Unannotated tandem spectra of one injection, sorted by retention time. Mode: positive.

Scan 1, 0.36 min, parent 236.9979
(236.9981 30)
(218.9875 3)
(190.9926 2)
(177.0696 6)
(176.9770 1)
(176.0658 40)
(176.0294 2)
(174.9979 2)
(156.9868 5)
(147.0028 11)
(146.0600 24)
(132.9872 100)
(131.0083 4)
(103.0130 21)
(62.9822 12)

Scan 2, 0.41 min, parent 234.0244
(224.0806 7)
(216.0542 8)
(210.9496 1)
(207.0545 5)
(206.0698 7)
(189.0431 5)
(188.1280 4)
(188.0590 1)
(177.0695 3)
(176.0658 100)
(151.9763 1)
(149.9604 1)
(144.9585 1)
(136.0482 3)
(131.9503 1)
(102.9701 3)
(88.0214 1)
(86.0964 2)
(84.9597 12)
(62.9822 2)
(56.9653 4)

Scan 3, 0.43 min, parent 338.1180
(338.1184 4)
(219.0797 5)
(218.0764 100)
(188.0654 1)
(176.0657 12)
(174.0865 9)
(162.0550 12)
(160.0756 3)
(143.0314 3)
(116.9925 1)
(62.9821 7)

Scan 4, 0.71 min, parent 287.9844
(265.9051 7)
(264.9687 33)
(237.9082 35)
(226.8920 12)
(220.9345 15)
(203.0236 9)
(201.0068 9)
(185.0123 40)
(182.9970 100)
(166.9624 11)
(164.9861 60)
(126.0217 7)
(90.9766 89)
(84.9597 7)
(67.0404 6)
(56.9651 5)

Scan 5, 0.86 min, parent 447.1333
(447.1335 12)
(430.1067 7)
(402.1099 7)
(334.0752 1)
(316.0609 6)
(279.0646 35)
(262.0573 6)
(261.0543 100)
(249.0620 3)
(243.0426 6)
(235.0750 7)
(233.0601 1)
(217.0650 14)
(215.0490 4)
(206.0489 2)
(192.0334 7)
(188.0705 4)
(174.0227 3)
(144.0804 1)
(56.9654 3)

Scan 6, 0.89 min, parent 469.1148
(469.1169 100)
(338.0414 8)
(301.0466 6)
(283.0372 28)
(261.0523 6)
(197.1841 5)
(188.0709 10)
(167.8122 5)
(130.0655 5)
(104.0868 5)

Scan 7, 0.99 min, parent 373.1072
(363.0173 23)
(350.3870 4)
(279.0641 40)
(262.0575 5)
(261.1126 4)
(261.0542 100)
(243.0446 4)
(235.0753 4)
(233.9601 7)
(217.0655 20)
(210.0427 4)
(192.0329 5)
(175.0342 16)
(113.9333 3)

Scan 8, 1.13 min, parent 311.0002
(310.9994 3)
(305.9943 31)
(288.9285 5)
(287.9843 100)
(269.9730 3)
(242.0325 20)
(225.0257 3)
(224.0231 97)
(206.0127 22)
(198.0432 19)
(196.0276 20)
(188.0011 4)
(180.0327 21)
(178.0175 20)
(126.0622 3)
(85.8940 2)
(56.9653 5)

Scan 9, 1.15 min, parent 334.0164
(311.0020 7)
(305.9950 37)
(288.9863 8)
(287.9843 100)
(269.9745 5)
(242.0334 18)
(232.0083 3)
(224.0231 79)
(208.0269 2)
(206.0117 16)
(198.0438 15)
(196.0286 16)
(188.0710 4)
(180.0337 10)
(178.0176 16)
(168.0930 2)
(160.0086 2)
(149.0595 3)
(147.1130 15)
(135.0034 2)
(130.0862 5)
(119.9961 2)
(84.0809 3)
(56.9653 3)

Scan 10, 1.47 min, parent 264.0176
(258.2915 4)
(254.0336 63)
(236.0225 44)
(228.0546 9)
(210.0438 100)
(198.0508 9)
(192.0331 30)
(158.9969 8)
(135.0028 32)
(112.9474 3)
(84.9598 4)
(56.9654 8)
(53.0804 3)

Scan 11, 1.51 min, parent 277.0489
(272.0437 3)
(262.0319 2)
(255.0365 3)
(254.0334 100)
(253.8802 4)
(236.0229 52)
(232.9943 2)
(228.0546 19)
(213.9227 3)
(211.0474 3)
(210.0437 81)
(204.9337 7)
(192.0335 24)
(191.9346 2)
(122.9110 2)
(105.0335 8)
(84.9596 3)
(56.9653 4)

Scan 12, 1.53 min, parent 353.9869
(332.9512 9)
(324.7091 8)
(308.8994 9)
(304.0110 15)
(285.9990 15)
(269.9981 8)
(224.0295 100)
(90.9767 8)
(51.9403 6)
